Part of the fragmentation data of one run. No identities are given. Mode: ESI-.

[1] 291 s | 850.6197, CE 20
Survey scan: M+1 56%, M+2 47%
101.0230 6
113.0277 3
119.0374 5
161.0440 3
179.0558 5
355.3305 7
398.3691 2
410.3677 41
411.3685 5
623.6323 2
634.5923 2
652.5944 9
653.5774 3
814.6458 100
815.6461 40
816.6462 8
817.6646 2
850.6249 66

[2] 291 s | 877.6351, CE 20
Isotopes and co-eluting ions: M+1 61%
113.0241 3
134.9863 2
143.0373 5
176.2209 4
254.1157 2
318.6874 2
354.9342 2
489.3017 2
499.0119 2
534.9108 2
554.4494 2
814.6322 9
815.5875 2
840.6522 6
841.6694 4
858.2701 2
861.5093 3
877.6330 100

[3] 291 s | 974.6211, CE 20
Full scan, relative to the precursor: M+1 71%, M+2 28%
100.9339 9
156.9808 2
158.9757 100
159.9702 6
159.9792 7
160.9762 3
974.6301 3

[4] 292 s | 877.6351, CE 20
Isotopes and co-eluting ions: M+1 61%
102.9172 1
229.1016 1
391.2426 1
411.3717 1
514.1476 1
542.3287 1
563.0146 1
679.6155 1
814.6343 8
815.6671 4
816.6498 2
817.6823 2
820.6525 1
826.7352 1
877.6390 100

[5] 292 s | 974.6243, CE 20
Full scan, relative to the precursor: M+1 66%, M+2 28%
100.9354 24
158.9766 100
159.9787 19
974.6285 7

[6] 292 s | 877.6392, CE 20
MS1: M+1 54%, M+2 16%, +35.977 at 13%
119.0447 2
252.8044 2
281.2493 2
342.1464 2
412.3816 11
437.3861 2
470.2924 2
560.4253 3
634.5532 2
814.6585 16
815.3087 2
815.6462 2
840.6295 6
840.6651 3
841.6564 2
875.7432 3
877.6362 100

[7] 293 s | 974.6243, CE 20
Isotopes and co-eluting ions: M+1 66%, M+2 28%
100.9348 16
158.9761 100
159.9781 10
974.6201 5

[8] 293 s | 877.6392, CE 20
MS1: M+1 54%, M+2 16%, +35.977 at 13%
179.0622 2
279.2328 2
322.8424 2
410.3665 2
413.2598 2
436.3819 3
564.2601 2
680.6005 2
716.0316 3
809.8320 5
814.6200 4
814.6573 3
815.6594 2
831.5557 3
840.6409 7
841.6639 3
842.6793 4
877.6354 100

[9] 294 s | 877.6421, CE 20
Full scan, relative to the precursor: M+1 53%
179.0465 8
196.0365 3
200.2217 5
314.2662 6
406.1800 3
436.3671 4
492.8614 3
630.8234 3
642.5496 3
687.2769 3
808.5803 3
814.6138 4
814.6887 15
815.6439 4
840.6616 21
841.6548 14
842.6353 10
877.6395 100

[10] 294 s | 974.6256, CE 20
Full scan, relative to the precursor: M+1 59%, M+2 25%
100.9346 4
158.9767 100
159.9803 10
838.6077 3
868.5651 3

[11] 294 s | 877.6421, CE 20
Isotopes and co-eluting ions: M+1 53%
151.9159 3
179.0576 7
181.0682 4
255.2366 4
340.3361 9
343.1059 3
390.3302 3
528.2950 7
528.4137 8
624.2975 6
778.9277 4
814.6242 15
815.6672 6
834.7593 10
840.6399 3
841.6595 6
862.6551 3
877.6395 100

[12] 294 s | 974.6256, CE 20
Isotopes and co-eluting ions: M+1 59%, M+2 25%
100.9327 9
101.9357 2
156.9873 3
157.0066 2
158.9776 100
159.1111 2
159.9775 15
160.9688 2
407.2871 2
517.2485 3
519.4045 3
948.5406 3

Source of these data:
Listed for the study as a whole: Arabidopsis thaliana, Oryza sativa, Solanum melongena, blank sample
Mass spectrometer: Waters XEVO-G2QTOF
Project: A lipidome atlas in MS-DIAL 4 (Plants study)
